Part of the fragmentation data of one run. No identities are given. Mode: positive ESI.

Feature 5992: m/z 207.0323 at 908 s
strong (>30%): 60.0556 64.9772 161.0950 207.0320

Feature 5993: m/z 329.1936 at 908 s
strong (>30%): 98.9840
medium (5-30%): 91.9912 123.0413 164.9200 181.0838 183.0629 197.0781 255.1201 304.1990 329.1924

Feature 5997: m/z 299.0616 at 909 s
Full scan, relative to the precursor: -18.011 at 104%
strong (>30%): 283.0480 285.0275 299.0621
medium (5-30%): 62.9820 73.0466 135.0025 144.1738 157.1912 241.1295 268.9961

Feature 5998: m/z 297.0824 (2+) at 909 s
strong (>30%): 299.0610
medium (5-30%): 281.0502 283.0298
weak (<5%): 73.0467 91.0571 225.0424 266.9981

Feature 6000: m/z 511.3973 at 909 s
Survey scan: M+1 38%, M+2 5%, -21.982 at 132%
strong (>30%): 147.0619 204.8263 296.1620 355.9932 412.9626

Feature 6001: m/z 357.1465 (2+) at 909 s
strong (>30%): 95.0157 357.1471
medium (5-30%): 77.0051 79.0208 105.0363 209.0784
weak (<5%): 61.0104 75.0260 117.0726 257.9144

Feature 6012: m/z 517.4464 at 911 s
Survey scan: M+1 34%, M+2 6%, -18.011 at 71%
strong (>30%): 129.8647 140.0789 254.7836 328.6563 473.9979

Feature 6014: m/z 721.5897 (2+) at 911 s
strong (>30%): 88.3276 143.8033 217.8340 226.0710 353.2466 369.0729 428.6660 685.7247 691.5902 721.5878

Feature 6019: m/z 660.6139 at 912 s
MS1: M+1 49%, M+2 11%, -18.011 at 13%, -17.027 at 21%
strong (>30%): 171.0137 391.3043
medium (5-30%): 153.0031 155.0190 643.5846 660.6198
weak (<5%): 407.3010 505.4398 540.7686

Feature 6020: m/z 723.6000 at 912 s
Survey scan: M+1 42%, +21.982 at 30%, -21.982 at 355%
strong (>30%): 723.5988
medium (5-30%): 122.9195 148.9801 262.2941 278.7213 304.8441 355.9858 382.8789 484.2903

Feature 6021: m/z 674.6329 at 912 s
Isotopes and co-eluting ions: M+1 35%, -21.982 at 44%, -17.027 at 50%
strong (>30%): 674.6312
medium (5-30%): 323.0803 442.4787 442.8101 484.8679

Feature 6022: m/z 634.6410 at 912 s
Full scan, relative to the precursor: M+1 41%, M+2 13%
strong (>30%): 266.2745
medium (5-30%): 253.2710 284.2859
weak (<5%): 83.0857 144.1709 265.2720 274.1371 368.3878 479.7222 499.2590

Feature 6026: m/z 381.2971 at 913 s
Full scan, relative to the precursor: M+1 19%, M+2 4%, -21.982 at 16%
strong (>30%): 381.2964
medium (5-30%): 62.9818 69.0272 109.1006 113.9078 156.9704 288.7950 373.3920

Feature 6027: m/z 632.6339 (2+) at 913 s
strong (>30%): 264.2677
medium (5-30%): 91.9913 252.2683 282.2784
weak (<5%): 89.0167 135.2731 215.1301 484.8702 581.2273 590.8565

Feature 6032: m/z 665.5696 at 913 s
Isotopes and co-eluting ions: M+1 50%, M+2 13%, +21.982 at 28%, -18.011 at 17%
strong (>30%): 100.1120 381.3830 383.3961 647.6416 665.5690
medium (5-30%): 168.1178 269.0175 366.9723 484.0324 596.8522

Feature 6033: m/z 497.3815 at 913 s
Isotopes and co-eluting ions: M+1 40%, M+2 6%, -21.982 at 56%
strong (>30%): 86.1190 91.9979 93.8812 144.8309 174.2096 482.7903 497.3804

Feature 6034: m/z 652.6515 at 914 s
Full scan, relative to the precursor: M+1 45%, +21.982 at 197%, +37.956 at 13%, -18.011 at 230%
strong (>30%): 266.2748
medium (5-30%): 253.2708 265.2719 284.2856
weak (<5%): 84.0717 264.2685 368.3860

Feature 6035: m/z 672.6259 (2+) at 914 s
strong (>30%): 672.6288
medium (5-30%): 134.5175 227.5030 283.2627 303.2307 304.2314 311.2939 318.7908 444.5209 693.3010

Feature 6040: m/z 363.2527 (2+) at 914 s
strong (>30%): 57.0700 149.0231
weak (<5%): 99.1167 104.9920

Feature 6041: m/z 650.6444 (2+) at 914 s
strong (>30%): 264.2678
medium (5-30%): 252.2679 282.2779
weak (<5%): 56.0497 72.2000 82.0648 250.6597 272.3303 388.7369 653.4742

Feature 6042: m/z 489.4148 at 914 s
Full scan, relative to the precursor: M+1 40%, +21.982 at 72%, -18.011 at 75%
strong (>30%): 131.0259 159.9021 271.8397 352.9901 398.2393 440.8536 477.5686

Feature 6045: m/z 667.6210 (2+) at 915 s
strong (>30%): 171.0136
medium (5-30%): 91.9916 105.0698 153.0031 155.0185 369.3510 370.3547 384.3231 386.3405 391.3051

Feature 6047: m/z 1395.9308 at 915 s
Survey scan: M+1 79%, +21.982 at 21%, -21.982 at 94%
strong (>30%): 274.9686 547.4701 575.5004
medium (5-30%): 109.1010 414.2054 576.1456 616.6636 776.9117 1176.6840 1287.8914

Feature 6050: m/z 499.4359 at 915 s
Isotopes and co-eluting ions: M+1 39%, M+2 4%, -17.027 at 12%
strong (>30%): 171.0136
medium (5-30%): 153.0028 155.0187 223.1175 239.1123 391.3031 475.4003
weak (<5%): 137.0075 239.8915 423.2990

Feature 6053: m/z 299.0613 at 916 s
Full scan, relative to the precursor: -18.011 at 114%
strong (>30%): 283.0470 285.0281 299.0615
medium (5-30%): 62.9817 73.0466 88.9627 91.0572 227.0397 267.0159 268.9955

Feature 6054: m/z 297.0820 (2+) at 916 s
strong (>30%): 299.0610
medium (5-30%): 281.0502 283.0298
weak (<5%): 73.0466 91.0572 225.0425 266.9986

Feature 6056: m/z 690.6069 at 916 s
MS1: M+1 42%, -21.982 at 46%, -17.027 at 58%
strong (>30%): 137.7914 174.1583 232.9561 351.7420

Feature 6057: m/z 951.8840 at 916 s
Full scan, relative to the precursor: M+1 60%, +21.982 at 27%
strong (>30%): 105.0700 384.3214 386.3416
medium (5-30%): 74.9918 248.9387 448.2231 488.0451 856.0678

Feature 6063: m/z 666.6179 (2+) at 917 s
strong (>30%): 135.1172 147.1166 369.3510 648.6427
medium (5-30%): 95.0853 100.1121 109.1013 161.1322 175.1477 382.3861

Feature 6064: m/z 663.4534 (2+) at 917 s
strong (>30%): 439.2027 495.2668
medium (5-30%): 173.0106 195.4541 281.6394 383.1378 546.6086 551.3258 584.5587 607.3913

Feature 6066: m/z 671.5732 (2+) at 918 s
strong (>30%): 303.2290 671.5695
medium (5-30%): 66.1203 81.0696 109.1009 124.1987 133.0165 141.2386 188.0511 369.3513

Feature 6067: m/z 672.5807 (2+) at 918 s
strong (>30%): 188.6411 272.5244 283.2651 303.2303 304.2320 311.2947
medium (5-30%): 50.6409 63.8955 134.9151 279.1414

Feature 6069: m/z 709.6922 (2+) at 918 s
strong (>30%): 60.0558
medium (5-30%): 59.0604 91.9990 92.8994 102.4499 137.4622 191.4216 250.9311 277.0576 728.5653

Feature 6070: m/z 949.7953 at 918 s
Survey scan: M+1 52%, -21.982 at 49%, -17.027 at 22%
strong (>30%): 81.0695 198.7907 214.8758 355.0030

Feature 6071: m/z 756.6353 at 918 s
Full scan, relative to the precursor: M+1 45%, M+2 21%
strong (>30%): 674.6318
medium (5-30%): 74.7388 77.4897 116.0799 145.6280 153.3539 215.4057

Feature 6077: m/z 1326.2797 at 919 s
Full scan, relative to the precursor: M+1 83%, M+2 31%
strong (>30%): 674.6329
medium (5-30%): 159.8499 672.6263 673.6259 675.6282 676.6414 698.3807 770.1411 926.8328 961.5436

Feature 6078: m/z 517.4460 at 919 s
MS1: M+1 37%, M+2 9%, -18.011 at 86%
strong (>30%): 50.9562 57.1865 63.8649 77.7141 83.1818 86.5789 126.4393 129.4980 200.0463 271.9532

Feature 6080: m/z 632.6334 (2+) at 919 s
strong (>30%): 264.2679
medium (5-30%): 252.2681 282.2784
weak (<5%): 82.0651

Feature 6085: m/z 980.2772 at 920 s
strong (>30%): 73.0466 91.0572 167.0552 225.0419 239.0943 299.0609 355.0701 359.0269
medium (5-30%): 285.0096 968.7838

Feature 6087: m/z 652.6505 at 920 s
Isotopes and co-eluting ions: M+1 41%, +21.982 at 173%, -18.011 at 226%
strong (>30%): 266.2746
medium (5-30%): 253.2713 265.2713 284.2852
weak (<5%): 84.0716 264.2681

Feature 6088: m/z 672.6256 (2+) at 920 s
strong (>30%): 672.6258
weak (<5%): 55.5101 84.2088 97.2252 231.4667 303.2307 304.2327 307.7378 317.5476 355.9695

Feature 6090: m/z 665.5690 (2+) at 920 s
strong (>30%): 100.1119 366.3717 381.3822 383.3975 647.6398 665.5614
medium (5-30%): 105.0700 523.1153 602.3904 651.3157

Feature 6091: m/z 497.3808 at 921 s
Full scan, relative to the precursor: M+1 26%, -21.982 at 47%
strong (>30%): 93.9162 150.8751 264.9516 436.7955 497.3794

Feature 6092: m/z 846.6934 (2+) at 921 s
strong (>30%): 184.0730
medium (5-30%): 86.0963 185.0762
weak (<5%): 124.9996

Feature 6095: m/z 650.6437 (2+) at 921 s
strong (>30%): 264.2679
medium (5-30%): 252.2680 282.2786
weak (<5%): 82.0650

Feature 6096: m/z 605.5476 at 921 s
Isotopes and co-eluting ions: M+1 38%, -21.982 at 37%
strong (>30%): 605.5469
medium (5-30%): 81.0696 232.0985 233.9837 237.2015 297.7772 367.4324

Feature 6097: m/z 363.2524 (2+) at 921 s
strong (>30%): 57.0700 149.0230
medium (5-30%): 104.9921
weak (<5%): 99.1165 167.0333

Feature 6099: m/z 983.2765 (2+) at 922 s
strong (>30%): 73.0467 91.0571 167.0553 239.0941 299.0596 300.0628 301.0587 359.0268 360.0274 361.0255

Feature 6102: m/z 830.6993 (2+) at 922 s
strong (>30%): 184.0729 689.6432
medium (5-30%): 81.0695 85.1009 95.0854 97.1010
weak (<5%): 69.0697 71.0853 109.1012 528.3880

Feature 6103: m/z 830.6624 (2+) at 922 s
strong (>30%): 184.0730 689.6423
medium (5-30%): 71.0853 81.0698 83.0853 85.1010 86.0965 95.0853 97.1010 109.1009

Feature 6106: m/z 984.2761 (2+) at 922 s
strong (>30%): 384.3252 401.3521
medium (5-30%): 91.0572 105.0697 131.0854 167.0549 239.0948 299.0613 301.0586 665.5909

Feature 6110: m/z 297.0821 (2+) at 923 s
strong (>30%): 299.0609
medium (5-30%): 281.0500 283.0298
weak (<5%): 73.0466 91.0573 225.0424 266.9986

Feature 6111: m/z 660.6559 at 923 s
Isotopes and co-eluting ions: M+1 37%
strong (>30%): 171.0137 266.2746
medium (5-30%): 153.0033 155.0185 253.2713 265.2713 284.2849 294.3057 391.3045 643.5874

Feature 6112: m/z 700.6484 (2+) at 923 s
strong (>30%): 700.6472
medium (5-30%): 52.9541 89.0442 171.0137 172.0128 215.5047 273.7834 308.2259 409.4735 505.5789

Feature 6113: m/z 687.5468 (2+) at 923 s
strong (>30%): 79.9989 80.0097 80.3200 185.2659 361.2716 387.3444 388.9729 407.3595 418.3639 472.3269

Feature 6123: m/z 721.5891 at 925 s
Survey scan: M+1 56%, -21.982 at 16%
strong (>30%): 353.2440 721.5834
medium (5-30%): 68.9793 74.0796 356.1040 399.3559 520.3398 584.8574 671.4380

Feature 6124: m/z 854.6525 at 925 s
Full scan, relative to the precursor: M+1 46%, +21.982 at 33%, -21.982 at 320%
strong (>30%): 120.9658 166.0145 711.6243
medium (5-30%): 81.0831 184.0735 199.1433 355.1598 558.6098 689.6384

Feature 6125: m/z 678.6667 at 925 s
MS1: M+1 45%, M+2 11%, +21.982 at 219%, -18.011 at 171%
strong (>30%): 266.2747
medium (5-30%): 253.2706 284.2853 294.3051
weak (<5%): 91.9910 112.0260 119.0117 259.2332 265.2709

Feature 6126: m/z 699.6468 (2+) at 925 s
strong (>30%): 171.0135 185.0289 391.3073 699.6423
medium (5-30%): 105.0698 155.0183 169.0344 384.3273 405.3158 657.6031

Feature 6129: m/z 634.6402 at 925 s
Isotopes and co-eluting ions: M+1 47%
strong (>30%): 266.2747
medium (5-30%): 253.2712 265.2715 284.2849
weak (<5%): 84.0715 91.9913 264.2679

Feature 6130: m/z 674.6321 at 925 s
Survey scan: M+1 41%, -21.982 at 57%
strong (>30%): 674.6321
medium (5-30%): 91.9915
weak (<5%): 68.0584 88.0734 272.3335 280.0275

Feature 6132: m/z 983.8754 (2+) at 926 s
strong (>30%): 384.3254 401.3520
medium (5-30%): 91.0574 105.0700 167.0555 239.0936 299.0604 300.0608 301.0585 665.5908

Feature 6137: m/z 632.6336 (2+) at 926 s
strong (>30%): 264.2679
medium (5-30%): 91.9918 252.2682 282.2796
weak (<5%): 123.6018 144.8839 199.0094 256.6166 394.8575 548.4839

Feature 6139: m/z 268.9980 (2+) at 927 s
strong (>30%): 104.9921
medium (5-30%): 186.9954
weak (<5%): 62.9818

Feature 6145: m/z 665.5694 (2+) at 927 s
strong (>30%): 100.1119 381.3839 383.3978 647.6407
medium (5-30%): 73.3182 91.9908 120.8404 121.0853 255.6163 355.7410

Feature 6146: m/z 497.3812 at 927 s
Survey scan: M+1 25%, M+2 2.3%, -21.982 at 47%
strong (>30%): 91.9908 426.6869 483.2125 497.3807

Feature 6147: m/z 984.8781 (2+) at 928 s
strong (>30%): 384.3240 385.3280 401.3510
medium (5-30%): 91.0570 91.9917 105.0698 131.0853 239.0937 402.3546 666.5945

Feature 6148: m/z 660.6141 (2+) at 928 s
strong (>30%): 171.0136 266.2746
medium (5-30%): 153.0031 155.0187 253.2713 265.2727 284.2854 391.3056 643.5881
weak (<5%): 192.6359

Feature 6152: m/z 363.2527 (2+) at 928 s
strong (>30%): 57.0700 149.0231
weak (<5%): 91.9978 99.1167 104.9920 167.0334

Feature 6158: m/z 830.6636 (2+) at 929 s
strong (>30%): 184.0730 689.6403
medium (5-30%): 67.0540 69.0698 71.0857 81.0698 83.0854 85.1010 95.0853 97.1011

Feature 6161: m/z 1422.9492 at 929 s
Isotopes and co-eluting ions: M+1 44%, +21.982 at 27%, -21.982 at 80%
strong (>30%): 274.9682
medium (5-30%): 256.9583 393.1252 547.4700 573.4783 574.4913 575.4995 576.5024 1089.7744 1259.9227

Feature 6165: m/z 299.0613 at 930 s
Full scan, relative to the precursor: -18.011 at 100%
strong (>30%): 283.0485 285.0272
medium (5-30%): 62.9817 91.0572 187.2174 220.8688 227.0399 267.0185 268.9964 299.0634

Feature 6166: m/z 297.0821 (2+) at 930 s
strong (>30%): 299.0610
medium (5-30%): 281.0503 283.0298
weak (<5%): 73.0467 91.0572 225.0423 266.9987

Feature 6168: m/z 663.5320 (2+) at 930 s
strong (>30%): 439.2036 495.2653
medium (5-30%): 67.9631 69.0129 105.9697 115.7966 338.7558 383.1367 467.9401 551.3231

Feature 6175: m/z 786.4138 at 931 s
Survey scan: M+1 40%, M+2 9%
strong (>30%): 184.0728
medium (5-30%): 86.0962 110.9643 121.0619 213.9587 266.7143 417.0807 547.9844 623.7812 726.4656

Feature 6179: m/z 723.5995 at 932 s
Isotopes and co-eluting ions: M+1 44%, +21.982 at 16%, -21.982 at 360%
strong (>30%): 723.5975
medium (5-30%): 84.8918 121.0091 144.1118 562.5848

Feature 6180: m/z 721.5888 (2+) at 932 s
strong (>30%): 100.5449 193.5041 353.2451 396.1812 572.9546 583.0207 663.2370 697.8532 698.3575 721.5884

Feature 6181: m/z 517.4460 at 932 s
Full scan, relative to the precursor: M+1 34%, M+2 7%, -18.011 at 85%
strong (>30%): 57.0704 273.0241 361.9113 374.3051 412.4130 413.0180

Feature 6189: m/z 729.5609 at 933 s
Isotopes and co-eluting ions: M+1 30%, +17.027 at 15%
strong (>30%): 80.9476 647.5553
medium (5-30%): 87.0404 88.9251 93.0069 104.9921 149.1164 397.3505 710.3958

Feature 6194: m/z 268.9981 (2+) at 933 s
strong (>30%): 104.9921
medium (5-30%): 186.9952
weak (<5%): 62.9817

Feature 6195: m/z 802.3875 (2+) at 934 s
strong (>30%): 80.3091 96.5136 189.2311 267.0184 271.9097 314.3121 453.8906 488.9835 669.0074 724.8836

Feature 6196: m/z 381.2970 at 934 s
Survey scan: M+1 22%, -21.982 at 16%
strong (>30%): 144.1340 229.0003 281.6874 369.2647 381.2950
medium (5-30%): 141.8631

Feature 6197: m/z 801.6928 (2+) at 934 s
strong (>30%): 71.0856 135.1900 171.3506 184.0732 247.1980 274.0826 382.8620 545.4487 801.6873 812.9578

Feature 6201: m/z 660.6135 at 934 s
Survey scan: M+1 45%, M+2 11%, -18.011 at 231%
strong (>30%): 171.0137 391.3049
medium (5-30%): 91.9974 153.0028 155.0188 264.2593 266.2747 643.5842
weak (<5%): 537.8074 584.2877

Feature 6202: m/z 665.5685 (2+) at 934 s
strong (>30%): 100.1116 381.3844 383.3985 647.6409 665.5588
medium (5-30%): 83.2505 91.9967 272.8170 366.3719 581.3698

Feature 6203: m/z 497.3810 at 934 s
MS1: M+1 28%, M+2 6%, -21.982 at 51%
strong (>30%): 64.0754 75.9286 91.9979 497.3802

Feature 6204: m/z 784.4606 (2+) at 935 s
strong (>30%): 57.0217 71.0166 83.0858 85.1011 155.0361 171.7885 236.2184 248.6363 338.3078 373.5223

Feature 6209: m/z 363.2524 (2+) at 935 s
strong (>30%): 57.0700 149.0230
weak (<5%): 99.1166 104.9922 167.0334 327.8508

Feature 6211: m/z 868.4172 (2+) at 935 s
strong (>30%): 104.9921
medium (5-30%): 138.6566 146.9816 215.2822 215.6006 276.7364 308.6317 326.4922 539.5767 685.6189

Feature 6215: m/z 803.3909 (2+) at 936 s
strong (>30%): 60.4626 71.0854 76.1959 81.6687 86.0792 133.3556 144.3848 221.2673 227.9169 314.8847

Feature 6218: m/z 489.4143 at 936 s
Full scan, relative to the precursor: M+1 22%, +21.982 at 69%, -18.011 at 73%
strong (>30%): 64.0907 98.1216 181.7900 229.7777 256.0925 417.4246

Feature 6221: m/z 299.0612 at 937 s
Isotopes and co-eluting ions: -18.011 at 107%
strong (>30%): 283.0481 285.0271
medium (5-30%): 73.0466 80.9475 91.0572 123.0410 267.0159 268.9962 281.0567 299.0620

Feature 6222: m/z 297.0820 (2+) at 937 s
strong (>30%): 299.0610
medium (5-30%): 281.0501 283.0298
weak (<5%): 73.0467 91.0572 225.0423 266.9984

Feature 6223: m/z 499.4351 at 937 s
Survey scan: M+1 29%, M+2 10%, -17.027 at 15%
strong (>30%): 171.0136
medium (5-30%): 153.0032 155.0188 223.1181 239.1119 391.3038 475.3978
weak (<5%): 137.0083 196.0600 356.0228

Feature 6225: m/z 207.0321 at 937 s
strong (>30%): 60.0556 64.9777 133.1012 207.0309
medium (5-30%): 109.1014

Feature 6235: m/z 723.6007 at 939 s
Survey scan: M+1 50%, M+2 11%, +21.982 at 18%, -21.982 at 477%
strong (>30%): 723.5978
medium (5-30%): 64.0452 80.8973 143.8421 215.8202 341.0705 568.8401 718.1185

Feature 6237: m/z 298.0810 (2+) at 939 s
strong (>30%): 300.0616
medium (5-30%): 282.0509 284.0305
weak (<5%): 267.9987

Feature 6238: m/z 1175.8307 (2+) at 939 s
strong (>30%): 285.0090 299.0610 355.0699 359.0260
medium (5-30%): 225.0423 286.0107 356.0710 360.0258 1891.8401 1934.6385

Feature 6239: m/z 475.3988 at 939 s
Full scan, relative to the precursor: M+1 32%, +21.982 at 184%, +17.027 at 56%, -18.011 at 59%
strong (>30%): 64.9774 171.0136
medium (5-30%): 121.1091 153.0027 238.9151 273.7914 325.0321 329.1784 357.1453 377.0191

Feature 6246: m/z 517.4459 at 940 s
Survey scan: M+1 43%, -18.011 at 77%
strong (>30%): 121.1033 141.0191 171.0128 349.8163 359.7264

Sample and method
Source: Homo sapiens
Mass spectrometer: Thermo Q Exactive Orbitrap
Time: 24 hours
Treatment: 13C3 serine tracer
Strain: A549
Genotype: wild type
Material: lung cancer cells
Method: reversed phase C18, positive mode
Title: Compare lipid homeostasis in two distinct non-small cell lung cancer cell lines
